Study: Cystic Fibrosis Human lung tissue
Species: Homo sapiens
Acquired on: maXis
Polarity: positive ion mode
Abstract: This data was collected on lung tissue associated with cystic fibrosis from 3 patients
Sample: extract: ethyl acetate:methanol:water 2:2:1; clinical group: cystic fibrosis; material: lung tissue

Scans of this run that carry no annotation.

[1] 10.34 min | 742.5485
> 124.998 (29)
> 146.981 (94)
> 184.072 (999)
> 185.074 (45)
> 537.485 (52)
> 603.532 (51)
> 742.555 (241)

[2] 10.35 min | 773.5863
> 125.000 (40)
> 146.981 (23)
> 184.072 (999)
> 185.076 (93)
> 186.079 (22)
> 769.583 (119)
> 770.585 (118)
> 771.594 (32)
> 773.585 (114)

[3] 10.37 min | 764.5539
> 125.000 (49)
> 146.980 (85)
> 166.058 (23)
> 184.072 (999)
> 185.076 (54)
> 441.244 (27)
> 563.499 (24)
> 581.490 (25)
> 760.585 (28)
> 764.553 (200)

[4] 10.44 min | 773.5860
> 104.108 (30)
> 124.996 (39)
> 146.980 (37)
> 184.072 (999)
> 185.074 (96)
> 186.078 (27)
> 742.544 (29)
> 768.542 (21)
> 769.584 (108)
> 770.580 (82)
> 773.586 (130)

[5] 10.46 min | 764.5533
> 124.997 (30)
> 146.981 (146)
> 184.072 (999)
> 185.075 (79)
> 279.262 (25)
> 581.485 (25)
> 705.479 (23)
> 764.555 (124)

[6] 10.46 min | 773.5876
> 124.999 (49)
> 146.982 (39)
> 184.072 (999)
> 185.074 (132)
> 186.077 (25)
> 769.590 (113)
> 770.587 (77)
> 773.590 (77)

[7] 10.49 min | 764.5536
> 124.998 (39)
> 146.981 (95)
> 184.072 (999)
> 185.074 (34)
> 563.499 (22)
> 585.482 (29)
> 760.566 (29)
> 764.553 (161)

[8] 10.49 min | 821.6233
> 125.000 (39)
> 146.979 (74)
> 184.072 (999)
> 185.074 (88)
> 613.555 (31)
> 634.516 (73)
> 635.510 (25)
> 636.495 (31)
> 758.509 (24)
> 817.588 (181)
> 818.587 (229)
> 818.745 (34)
> 819.596 (134)
> 821.626 (265)

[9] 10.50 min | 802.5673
> 146.980 (999)
> 184.073 (924)
> 185.076 (150)
> 239.237 (65)
> 263.234 (99)
> 313.273 (73)
> 601.516 (294)
> 602.521 (91)
> 621.490 (63)
> 623.498 (384)
> 747.489 (112)
> 748.475 (71)
> 768.565 (90)
> 798.592 (88)
> 799.668 (106)
> 800.560 (120)
> 800.658 (116)
> 802.569 (284)

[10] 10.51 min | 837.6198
> 121.103 (21)
> 124.999 (80)
> 146.979 (75)
> 184.072 (999)
> 185.074 (63)
> 327.224 (39)
> 650.517 (52)
> 651.525 (25)
> 652.529 (30)
> 652.609 (33)
> 653.559 (36)
> 654.605 (27)
> 655.500 (23)
> 659.542 (21)
> 699.464 (31)
> 774.511 (27)
> 776.566 (32)
> 833.588 (175)
> 834.590 (168)
> 835.596 (123)
> 835.617 (138)
> 835.663 (94)
> 837.617 (178)

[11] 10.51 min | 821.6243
> 124.997 (60)
> 146.981 (103)
> 166.059 (33)
> 184.073 (999)
> 185.076 (94)
> 634.514 (39)
> 638.586 (26)
> 758.510 (43)
> 759.519 (60)
> 806.561 (36)
> 817.588 (179)
> 818.594 (219)
> 819.588 (50)
> 821.624 (156)

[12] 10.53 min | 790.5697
> 124.997 (41)
> 146.980 (134)
> 184.072 (999)
> 185.076 (33)
> 186.073 (26)
> 585.515 (47)
> 587.540 (23)
> 603.530 (76)
> 604.532 (42)
> 605.536 (25)
> 607.509 (48)
> 608.518 (24)
> 611.513 (21)
> 731.500 (63)
> 732.494 (39)
> 786.593 (44)
> 787.575 (28)
> 787.664 (25)
> 788.550 (44)
> 790.570 (326)

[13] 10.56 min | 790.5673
> 124.999 (21)
> 146.980 (139)
> 184.072 (999)
> 185.074 (42)
> 186.080 (28)
> 603.527 (72)
> 604.529 (77)
> 605.529 (27)
> 607.506 (45)
> 731.495 (54)
> 732.500 (23)
> 786.587 (35)
> 787.658 (39)
> 788.551 (71)
> 790.568 (306)

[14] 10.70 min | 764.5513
> 125.000 (57)
> 146.979 (92)
> 147.983 (32)
> 184.072 (999)
> 185.076 (21)
> 279.263 (31)
> 577.507 (22)
> 578.514 (23)
> 603.518 (28)
> 627.528 (26)
> 759.595 (22)
> 760.575 (54)
> 761.578 (58)
> 762.585 (21)
> 764.560 (86)

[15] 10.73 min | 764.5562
> 146.979 (44)
> 164.005 (35)
> 184.071 (999)
> 185.075 (27)
> 279.269 (39)
> 563.503 (22)
> 577.517 (58)
> 578.521 (35)
> 585.485 (33)
> 627.538 (46)
> 760.564 (95)
> 762.591 (32)
> 764.545 (119)

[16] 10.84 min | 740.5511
> 124.998 (51)
> 146.981 (110)
> 184.072 (999)
> 185.076 (42)
> 279.265 (33)
> 603.534 (149)
> 736.564 (28)
> 740.547 (102)

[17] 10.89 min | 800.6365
> 124.998 (54)
> 146.981 (91)
> 184.072 (999)
> 185.076 (106)
> 293.281 (41)
> 766.568 (38)
> 796.607 (91)
> 797.548 (42)
> 797.606 (120)
> 798.598 (225)

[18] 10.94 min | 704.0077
> 124.999 (54)
> 184.072 (999)

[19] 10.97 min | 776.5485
> 146.981 (112)
> 184.072 (999)
> 185.075 (119)
> 186.076 (89)
> 389.308 (43)
> 390.273 (39)
> 597.483 (39)
> 731.493 (62)
> 742.522 (38)
> 757.515 (40)
> 758.569 (35)
> 768.549 (34)
> 771.609 (42)
> 772.584 (205)
> 773.582 (288)
> 774.549 (186)
> 774.582 (226)

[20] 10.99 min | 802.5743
> 124.997 (60)
> 146.981 (169)
> 184.072 (999)
> 185.076 (85)
> 186.071 (75)
> 621.483 (75)
> 627.538 (60)
> 649.504 (75)
> 747.487 (61)
> 766.560 (98)
> 770.597 (54)
> 791.583 (63)
> 792.580 (65)
> 798.603 (118)
> 799.602 (88)
> 799.666 (121)
> 800.553 (85)
> 800.660 (58)
> 802.565 (97)

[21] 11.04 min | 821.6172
> 124.997 (65)
> 146.979 (135)
> 184.073 (999)
> 185.074 (44)
> 573.480 (34)
> 649.514 (53)
> 650.526 (31)
> 651.519 (27)
> 756.548 (86)
> 757.547 (47)
> 773.503 (43)
> 810.600 (124)
> 811.599 (85)
> 817.576 (37)
> 818.576 (51)
> 819.612 (43)
> 821.622 (137)

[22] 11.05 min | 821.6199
> 104.107 (27)
> 125.000 (41)
> 146.980 (162)
> 184.073 (999)
> 185.078 (65)
> 186.077 (33)
> 551.505 (42)
> 573.480 (31)
> 637.502 (39)
> 649.513 (80)
> 697.477 (47)
> 753.570 (31)
> 756.554 (85)
> 757.553 (56)
> 773.525 (32)
> 810.599 (184)
> 811.608 (167)
> 812.609 (47)
> 816.588 (50)
> 817.582 (49)
> 818.600 (45)
> 819.611 (56)
> 821.625 (126)

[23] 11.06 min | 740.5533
> 98.984 (25)
> 124.997 (60)
> 126.001 (26)
> 146.984 (38)
> 184.073 (999)
> 185.075 (111)
> 186.077 (79)
> 603.531 (138)
> 604.526 (27)
> 732.585 (24)
> 734.568 (46)
> 736.575 (308)
> 737.577 (195)
> 738.580 (31)
> 740.562 (57)

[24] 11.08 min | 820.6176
> 104.112 (30)
> 125.002 (58)
> 146.982 (232)
> 184.072 (999)
> 185.076 (91)
> 551.502 (55)
> 573.478 (47)
> 633.518 (34)
> 634.523 (54)
> 649.511 (35)
> 650.509 (58)
> 697.479 (31)
> 753.578 (39)
> 756.553 (67)
> 757.540 (62)
> 810.601 (176)
> 811.606 (67)
> 816.589 (82)
> 817.595 (49)
> 817.694 (35)
> 818.612 (42)
> 820.619 (218)

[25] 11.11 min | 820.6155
> 125.001 (50)
> 146.980 (103)
> 184.071 (999)
> 185.076 (65)
> 573.487 (29)
> 649.510 (29)
> 650.522 (46)
> 756.557 (95)
> 757.514 (30)
> 760.592 (43)
> 761.600 (50)
> 762.583 (38)
> 773.523 (30)
> 810.601 (142)
> 811.603 (54)
> 812.601 (28)
> 816.576 (56)
> 817.601 (52)
> 818.594 (101)
> 820.619 (218)

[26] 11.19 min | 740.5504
> 124.996 (40)
> 184.071 (999)
> 185.075 (172)
> 186.076 (121)
> 603.542 (37)
> 734.560 (24)
> 736.572 (323)
> 737.574 (190)
> 738.576 (71)
> 740.548 (23)

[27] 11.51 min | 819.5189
> 146.982 (100)
> 184.072 (999)
> 185.077 (87)
> 186.076 (77)
> 337.275 (114)
> 361.274 (224)
> 362.283 (69)
> 386.276 (72)
> 573.480 (64)
> 760.591 (197)
> 761.589 (70)
> 762.588 (69)
> 782.580 (57)
> 810.586 (110)
> 815.702 (190)
> 816.577 (121)
> 816.691 (147)
> 817.509 (87)
> 817.663 (55)

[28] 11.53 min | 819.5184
> 146.990 (58)
> 184.072 (999)
> 185.078 (126)
> 269.230 (54)
> 337.277 (119)
> 361.274 (98)
> 362.286 (88)
> 573.482 (56)
> 630.544 (52)
> 633.510 (56)
> 760.581 (221)
> 761.585 (53)
> 783.559 (53)
> 810.598 (75)
> 811.585 (58)
> 815.691 (161)
> 816.586 (86)
> 816.695 (133)
> 817.505 (61)
> 817.631 (52)

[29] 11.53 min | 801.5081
> 125.001 (76)
> 146.982 (76)
> 149.023 (84)
> 184.073 (999)
> 185.075 (45)
> 337.276 (48)
> 361.272 (72)
> 413.267 (147)
> 756.555 (46)
> 757.553 (60)
> 761.579 (45)
> 782.563 (104)
> 783.566 (53)
> 784.581 (41)
> 797.631 (67)
> 798.579 (41)
> 798.628 (95)
> 799.593 (67)

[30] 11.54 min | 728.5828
> 125.002 (44)
> 146.982 (65)
> 184.072 (999)
> 185.076 (40)
> 723.516 (43)
> 724.551 (73)
> 726.510 (109)

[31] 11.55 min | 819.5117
> 146.979 (148)
> 184.072 (999)
> 185.073 (78)
> 186.079 (56)
> 195.003 (60)
> 337.269 (139)
> 361.273 (131)
> 362.281 (79)
> 385.273 (49)
> 457.229 (174)
> 458.233 (48)
> 463.214 (63)
> 481.231 (251)
> 647.509 (59)
> 756.546 (48)
> 760.580 (175)
> 761.579 (71)
> 810.605 (58)
> 811.604 (49)
> 815.690 (81)
> 816.584 (104)
> 816.685 (103)
> 817.495 (329)

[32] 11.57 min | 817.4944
> 124.997 (48)
> 146.978 (42)
> 176.994 (56)
> 184.072 (999)
> 185.074 (97)
> 186.075 (42)
> 195.002 (47)
> 337.272 (186)
> 338.275 (123)
> 339.272 (60)
> 361.270 (142)
> 362.276 (73)
> 363.280 (72)
> 383.257 (38)
> 439.215 (51)
> 457.227 (155)
> 481.233 (102)
> 629.547 (62)
> 760.482 (33)
> 760.587 (54)
> 761.585 (49)
> 779.521 (36)
> 813.611 (66)
> 813.676 (119)
> 814.547 (32)
> 814.688 (120)
> 815.687 (99)
> 817.495 (286)

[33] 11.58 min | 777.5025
> 124.997 (36)
> 146.979 (64)
> 164.005 (40)
> 184.072 (999)
> 185.071 (65)
> 186.080 (44)
> 337.273 (94)
> 361.270 (73)
> 387.283 (72)
> 392.291 (80)
> 418.304 (39)
> 467.266 (54)
> 577.520 (41)
> 591.535 (36)
> 597.472 (34)
> 599.495 (36)
> 734.563 (68)
> 756.539 (60)
> 760.568 (34)
> 774.475 (47)
> 774.535 (141)
> 774.629 (117)
> 775.536 (36)
> 775.641 (85)

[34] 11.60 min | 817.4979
> 120.965 (35)
> 124.998 (36)
> 146.982 (46)
> 176.992 (49)
> 184.072 (999)
> 185.076 (104)
> 337.271 (145)
> 338.278 (213)
> 361.274 (41)
> 362.279 (62)
> 439.220 (59)
> 457.231 (170)
> 458.230 (44)
> 463.222 (44)
> 481.229 (145)
> 482.232 (34)
> 629.550 (74)
> 760.496 (68)
> 760.584 (71)
> 761.596 (46)
> 782.566 (36)
> 796.529 (33)
> 799.487 (34)
> 813.625 (73)
> 813.687 (178)
> 814.681 (169)
> 815.697 (118)
> 817.499 (345)

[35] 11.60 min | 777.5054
> 121.099 (51)
> 146.982 (103)
> 184.072 (999)
> 185.077 (174)
> 337.272 (102)
> 338.277 (41)
> 339.291 (45)
> 361.278 (120)
> 387.285 (65)
> 392.288 (52)
> 599.503 (71)
> 756.540 (44)
> 773.530 (37)
> 773.575 (47)
> 774.547 (92)
> 774.627 (108)
> 775.553 (144)
> 775.644 (103)

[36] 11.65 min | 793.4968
> 120.967 (48)
> 124.995 (65)
> 133.105 (43)
> 146.981 (111)
> 176.988 (51)
> 184.072 (999)
> 185.073 (86)
> 195.001 (72)
> 265.244 (39)
> 337.271 (405)
> 338.276 (420)
> 339.281 (134)
> 340.282 (41)
> 359.256 (67)
> 439.222 (125)
> 457.232 (250)
> 458.234 (110)
> 605.526 (45)
> 734.566 (47)
> 735.573 (41)
> 736.489 (50)
> 737.491 (40)
> 756.549 (79)
> 757.552 (48)
> 760.585 (43)
> 782.556 (89)
> 783.564 (48)
> 793.499 (482)

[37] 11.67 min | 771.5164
> 125.001 (24)
> 146.982 (101)
> 184.072 (999)
> 185.075 (55)
> 337.273 (179)
> 338.272 (49)
> 599.503 (65)
> 600.498 (22)
> 723.497 (26)
> 735.508 (37)
> 756.550 (84)
> 757.550 (35)
> 760.583 (185)
> 761.589 (62)
> 762.589 (33)
> 768.592 (56)
> 769.605 (46)

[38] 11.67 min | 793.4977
> 104.109 (34)
> 124.996 (32)
> 135.114 (40)
> 146.979 (87)
> 184.072 (999)
> 185.075 (86)
> 194.997 (50)
> 264.236 (38)
> 337.270 (256)
> 338.274 (217)
> 339.281 (125)
> 340.283 (34)
> 341.294 (46)
> 439.222 (70)
> 457.231 (209)
> 458.232 (91)
> 459.237 (32)
> 649.513 (33)
> 734.561 (56)
> 736.496 (41)
> 737.498 (38)
> 756.549 (45)
> 757.566 (37)
> 760.574 (44)
> 782.566 (77)
> 783.583 (60)
> 791.564 (44)
> 793.498 (372)

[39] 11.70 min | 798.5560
> 124.996 (74)
> 146.980 (221)
> 184.072 (999)
> 185.075 (88)
> 325.268 (148)
> 337.269 (42)
> 338.273 (46)
> 339.283 (39)
> 361.270 (67)
> 363.283 (57)
> 385.264 (44)
> 440.209 (53)
> 599.488 (40)
> 734.573 (53)
> 756.553 (77)
> 760.588 (121)
> 761.585 (66)
> 782.568 (103)
> 783.573 (71)
> 794.500 (52)
> 794.612 (139)
> 795.496 (77)
> 795.603 (160)
> 796.518 (73)
> 796.618 (108)
> 798.562 (96)

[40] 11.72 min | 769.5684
> 124.997 (22)
> 146.980 (121)
> 184.073 (999)
> 185.074 (75)
> 195.001 (25)
> 265.251 (32)
> 335.254 (23)
> 337.279 (44)
> 339.291 (56)
> 573.484 (21)
> 574.487 (21)
> 577.521 (31)
> 578.532 (27)
> 599.499 (86)
> 600.521 (51)
> 697.481 (28)
> 723.483 (56)
> 724.485 (28)
> 735.499 (21)
> 756.554 (124)
> 757.557 (46)
> 758.565 (26)
> 760.591 (299)
> 761.590 (78)
> 762.591 (33)
> 766.588 (51)
> 767.487 (22)
> 767.569 (22)

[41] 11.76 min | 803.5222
> 125.000 (62)
> 184.072 (999)
> 185.077 (91)
> 339.283 (153)
> 340.288 (81)
> 385.278 (74)
> 449.184 (52)
> 467.249 (41)
> 734.572 (38)
> 782.558 (95)
> 783.559 (68)
> 785.507 (47)
> 800.524 (50)
> 800.657 (42)
> 801.538 (44)
> 801.633 (35)

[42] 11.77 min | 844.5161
> 146.980 (170)
> 184.074 (332)
> 195.005 (138)
> 337.269 (124)
> 339.288 (539)
> 340.291 (406)
> 341.293 (169)
> 385.270 (216)
> 386.280 (166)
> 387.281 (133)
> 407.254 (120)
> 441.239 (175)
> 442.237 (118)
> 459.250 (381)
> 460.252 (155)
> 461.199 (205)
> 487.218 (223)
> 488.225 (187)
> 505.235 (682)
> 506.230 (183)
> 507.238 (171)
> 579.264 (108)
> 655.558 (151)
> 782.583 (134)
> 788.525 (158)
> 806.522 (109)
> 841.485 (236)
> 844.517 (999)

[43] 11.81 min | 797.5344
> 120.968 (25)
> 124.997 (28)
> 146.979 (63)
> 184.073 (999)
> 185.075 (70)
> 186.080 (37)
> 195.001 (62)
> 313.275 (25)
> 337.272 (87)
> 339.289 (123)
> 340.294 (30)
> 361.274 (66)
> 362.273 (70)
> 434.217 (33)
> 611.515 (36)
> 627.523 (28)
> 723.495 (37)
> 735.569 (30)
> 760.578 (63)
> 761.595 (37)
> 763.586 (24)
> 782.567 (63)
> 783.573 (83)
> 793.505 (51)
> 794.502 (106)
> 794.611 (172)
> 795.512 (37)
> 795.611 (97)

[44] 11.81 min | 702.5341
> 124.998 (33)
> 137.133 (30)
> 166.066 (31)
> 184.072 (999)
> 185.079 (68)
> 279.266 (34)
> 311.253 (35)
> 339.288 (201)
> 340.289 (43)
> 364.262 (78)
> 365.261 (34)
> 462.309 (31)
> 561.528 (64)

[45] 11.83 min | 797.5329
> 105.070 (25)
> 124.999 (29)
> 135.118 (30)
> 146.980 (96)
> 149.130 (24)
> 184.072 (999)
> 185.075 (100)
> 186.074 (48)
> 195.000 (55)
> 313.271 (32)
> 339.289 (191)
> 340.293 (38)
> 361.273 (117)
> 362.272 (59)
> 363.289 (27)
> 433.226 (26)
> 481.230 (25)
> 599.501 (27)
> 756.553 (27)
> 760.586 (41)
> 761.597 (38)
> 782.559 (84)
> 783.584 (53)
> 793.496 (49)
> 794.507 (76)
> 794.604 (172)
> 795.500 (32)
> 795.605 (206)

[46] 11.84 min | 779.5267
> 109.099 (55)
> 121.099 (31)
> 124.996 (57)
> 146.980 (679)
> 166.064 (30)
> 184.073 (999)
> 185.078 (64)
> 186.077 (34)
> 239.236 (36)
> 265.250 (40)
> 339.287 (135)
> 361.271 (90)
> 362.275 (35)
> 387.292 (30)
> 388.281 (39)
> 441.237 (33)
> 467.247 (44)
> 478.330 (31)
> 577.521 (394)
> 578.516 (46)
> 599.503 (195)
> 600.501 (63)
> 723.492 (147)
> 724.497 (51)
> 734.563 (39)
> 760.579 (44)
> 761.505 (43)
> 775.580 (31)

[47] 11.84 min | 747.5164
> 124.996 (62)
> 135.117 (57)
> 146.980 (88)
> 184.073 (999)
> 185.073 (224)
> 211.201 (63)
> 311.257 (454)
> 312.263 (99)
> 313.273 (182)
> 337.270 (57)
> 339.289 (334)
> 340.289 (132)
> 433.231 (51)
> 561.479 (85)
> 573.478 (48)
> 576.492 (48)
> 603.532 (98)
> 604.533 (46)
> 605.536 (52)
> 697.481 (59)
> 711.501 (79)
> 712.496 (74)
> 734.565 (70)
> 744.487 (102)
> 744.591 (188)
> 745.473 (49)
> 745.594 (96)

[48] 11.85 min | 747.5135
> 122.105 (51)
> 124.995 (46)
> 135.117 (53)
> 146.980 (159)
> 184.071 (999)
> 185.075 (76)
> 311.257 (471)
> 312.259 (170)
> 313.271 (145)
> 314.270 (62)
> 337.274 (57)
> 339.288 (515)
> 340.289 (180)
> 561.487 (75)
> 567.441 (52)
> 573.486 (68)
> 574.487 (41)
> 576.509 (44)
> 603.528 (47)
> 711.488 (56)
> 712.499 (60)
> 734.575 (41)
> 744.594 (107)
> 745.588 (155)

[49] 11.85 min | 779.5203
> 121.100 (44)
> 124.998 (45)
> 146.980 (884)
> 184.071 (999)
> 185.076 (82)
> 239.235 (52)
> 247.237 (36)
> 265.247 (42)
> 269.222 (38)
> 287.236 (44)
> 339.287 (173)
> 340.296 (33)
> 361.269 (99)
> 389.306 (37)
> 467.254 (68)
> 478.327 (40)
> 577.512 (216)
> 578.521 (41)
> 599.494 (171)
> 600.506 (35)
> 723.481 (71)
> 724.510 (34)
> 761.515 (50)
> 762.522 (50)
> 775.641 (41)
> 776.516 (62)
> 776.650 (49)
> 777.549 (43)

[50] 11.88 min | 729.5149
> 124.998 (36)
> 184.073 (999)
> 185.076 (76)
> 311.255 (25)
> 339.292 (32)
> 712.503 (29)
> 727.574 (20)
> 729.524 (142)

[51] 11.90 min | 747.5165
> 109.099 (47)
> 121.097 (50)
> 125.001 (54)
> 135.111 (55)
> 146.977 (99)
> 155.007 (40)
> 184.072 (999)
> 185.074 (77)
> 311.254 (322)
> 312.263 (101)
> 313.271 (326)
> 314.278 (88)
> 337.273 (282)
> 338.273 (143)
> 339.288 (544)
> 340.290 (101)
> 563.515 (44)
> 576.493 (46)
> 604.531 (39)
> 711.493 (167)
> 712.498 (109)
> 734.572 (100)
> 744.581 (121)
> 745.583 (123)
